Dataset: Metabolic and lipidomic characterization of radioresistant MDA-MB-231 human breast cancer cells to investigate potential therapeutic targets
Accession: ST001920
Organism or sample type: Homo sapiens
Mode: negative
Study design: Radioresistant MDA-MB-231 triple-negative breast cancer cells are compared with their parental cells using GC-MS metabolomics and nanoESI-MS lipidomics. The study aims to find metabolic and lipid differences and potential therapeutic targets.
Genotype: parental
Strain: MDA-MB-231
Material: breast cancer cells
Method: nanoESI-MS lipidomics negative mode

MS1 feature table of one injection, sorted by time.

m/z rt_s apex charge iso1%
818.4 81 4.5e3 - -
556.4 81 3.3e3 - -
888.8 81 3.0e3 - -
1014.7 81 2.9e3 - -
608.3 81 5.7e3 - -
834.6 81 3.5e3 - -
533.1 81 3.3e3 - -
864.7 81 3.2e3 1 64
1038.6 81 2.8e3 - -
623.7 81 2.6e3 - -
592.2 81 5.2e3 - -
626.2 81 2.6e3 - -
508.1 81 2.4e3 - -
1030.8 81 2.3e3 1 66
560.4 81 5.2e3 - -
718.6 81 4.7e3 - -
534.4 81 4.6e3 - -
597.1 81 3.6e3 - -
507.1 81 3.1e3 - -
1012.5 81 2.4e3 - -
610.5 82 6.4e3 - -
833.6 82 3.7e3 - -
749.5 82 3.0e3 - -
618.6 82 2.8e3 - -
837.6 82 2.7e3 - -
580.2 82 3.8e3 - -
758.6 82 3.3e3 - -
1064.5 82 2.7e3 - -
512.0 82 2.6e3 - -
624.0 82 2.3e3 - -
608.8 82 6.4e3 - -
594.9 82 5.9e3 - -
863.6 82 5.7e3 - -
818.7 82 3.6e3 - -
774.5 82 3.1e3 - -
790.0 82 2.5e3 - -
634.5 82 2.5e3 - -
568.2 82 6.3e3 - -
510.2 82 3.8e3 - -
549.1 82 3.0e3 - -
557.6 82 3.0e3 - -
591.3 82 2.6e3 - -
610.6 82 6.3e3 - -
558.2 82 4.7e3 - -
719.6 82 3.0e3 - -
732.3 82 2.9e3 - -
844.5 82 2.9e3 1 61
862.9 82 2.3e3 - -
1013.5 82 2.3e3 - -
833.0 82 2.3e3 - -
596.2 82 5.7e3 - -
592.4 82 4.4e3 - -
591.1 82 3.8e3 - -
831.6 82 3.5e3 - -
757.8 82 3.5e3 - -
540.2 82 3.3e3 - -
1066.2 82 3.0e3 - -
819.4 82 2.8e3 1 80
1063.2 82 2.3e3 - -
593.4 82 3.7e3 - -
550.1 82 3.6e3 - -
834.9 82 2.9e3 - -
838.6 82 2.8e3 - -
1041.6 82 2.6e3 - -
634.8 82 2.5e3 - -
1089.6 82 2.3e3 - -
759.8 82 5.2e3 - -
832.2 82 3.0e3 - -
812.5 82 2.8e3 - -
791.3 82 2.3e3 - -
578.2 83 5.7e3 - -
864.6 83 4.0e3 - -
510.6 83 3.3e3 - -
632.6 83 3.2e3 - -
862.7 83 2.9e3 - -
569.2 83 2.9e3 - -
762.6 83 2.8e3 - -
638.0 83 2.6e3 - -
832.3 83 2.3e3 - -
582.2 83 5.0e3 - -
784.3 83 4.3e3 - -
911.7 83 2.3e3 - -
886.7 83 5.4e3 - -
748.6 83 4.8e3 1 62
745.5 83 2.4e3 - -
859.6 83 2.4e3 1 80
508.6 83 5.0e3 - -
587.8 83 4.4e3 - -
557.1 83 4.3e3 - -
746.5 83 2.8e3 - -
811.4 83 2.4e3 - -
1037.8 83 2.3e3 - -
861.6 83 4.4e3 - -
1040.8 83 3.2e3 - -
887.2 83 2.9e3 - -
816.5 83 2.6e3 - -
1062.9 83 2.4e3 - -
612.0 83 6.0e3 - -
567.2 83 5.3e3 - -
790.5 83 4.6e3 - -
